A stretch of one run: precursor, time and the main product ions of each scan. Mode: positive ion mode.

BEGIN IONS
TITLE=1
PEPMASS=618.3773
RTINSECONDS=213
88.1123 259
228.2665 23
559.1695 13
601.5107 16
616.4958 12
618.3762 999
END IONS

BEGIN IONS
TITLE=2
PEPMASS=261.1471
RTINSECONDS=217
98.9750 999
99.9795 310
116.9877 63
140.0023 316
141.0046 283
141.0411 44
158.9951 407
159.0312 168
159.9982 272
160.0339 44
160.0420 73
178.0114 52
201.0239 162
201.0717 55
END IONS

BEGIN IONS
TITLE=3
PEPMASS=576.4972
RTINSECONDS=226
279.2298 360
523.4424 93
541.4596 145
559.3831 44
559.4679 999
576.4890 753
END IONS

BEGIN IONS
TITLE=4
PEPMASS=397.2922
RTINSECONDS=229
88.1121 125
155.0302 178
173.0423 216
216.9487 27
256.9622 51
274.9765 29
276.9318 22
285.1661 205
303.1693 37
310.3108 29
323.2249 44
337.2383 47
337.3340 35
397.2891 999
END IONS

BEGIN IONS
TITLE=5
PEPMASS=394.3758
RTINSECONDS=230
59.0619 999
149.0221 84
150.0263 181
151.0281 127
152.0340 68
169.0375 57
195.1194 61
377.3239 133
394.3802 385
END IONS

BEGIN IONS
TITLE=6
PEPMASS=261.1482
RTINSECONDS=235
98.9760 999
99.9800 191
140.0018 219
141.0033 111
158.9951 315
159.0324 186
160.0002 273
160.0336 218
177.0024 77
178.0112 78
178.0376 89
201.0175 192
201.0628 97
244.1903 52
END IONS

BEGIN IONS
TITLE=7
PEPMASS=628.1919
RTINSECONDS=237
207.0289 53
223.0630 264
266.9977 192
281.0516 163
297.0840 92
299.0602 59
341.0170 163
355.0701 855
371.1016 999
429.0871 148
445.1187 277
593.1602 141
611.1680 99
628.1909 601
END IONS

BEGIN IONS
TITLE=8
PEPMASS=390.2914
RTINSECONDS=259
129.0547 139
130.0584 136
149.0221 189
203.1637 760
231.1586 148
232.1663 999
248.1561 193
311.2959 210
332.1439 184
344.2861 234
349.3301 364
355.2820 428
373.3139 292
390.2954 833
END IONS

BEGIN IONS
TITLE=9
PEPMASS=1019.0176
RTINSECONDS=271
343.3479 44
344.3481 999
681.6784 873
1019.0103 213
END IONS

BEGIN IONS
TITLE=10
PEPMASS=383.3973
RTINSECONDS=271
59.0630 34
81.0710 179
95.0877 65
109.0974 69
338.3405 163
340.9937 82
383.3952 999
END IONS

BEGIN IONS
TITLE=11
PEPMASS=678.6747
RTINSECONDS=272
304.3035 46
305.3114 66
322.3154 113
323.3197 93
324.3257 49
338.3398 331
339.3436 950
340.3476 999
341.0951 95
341.3524 328
678.6827 986
END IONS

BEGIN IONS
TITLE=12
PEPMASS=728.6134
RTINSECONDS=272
149.0229 345
167.0337 128
261.1482 48
279.1584 128
391.2838 999
END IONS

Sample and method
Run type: pooled QC
Method: positive mode
Data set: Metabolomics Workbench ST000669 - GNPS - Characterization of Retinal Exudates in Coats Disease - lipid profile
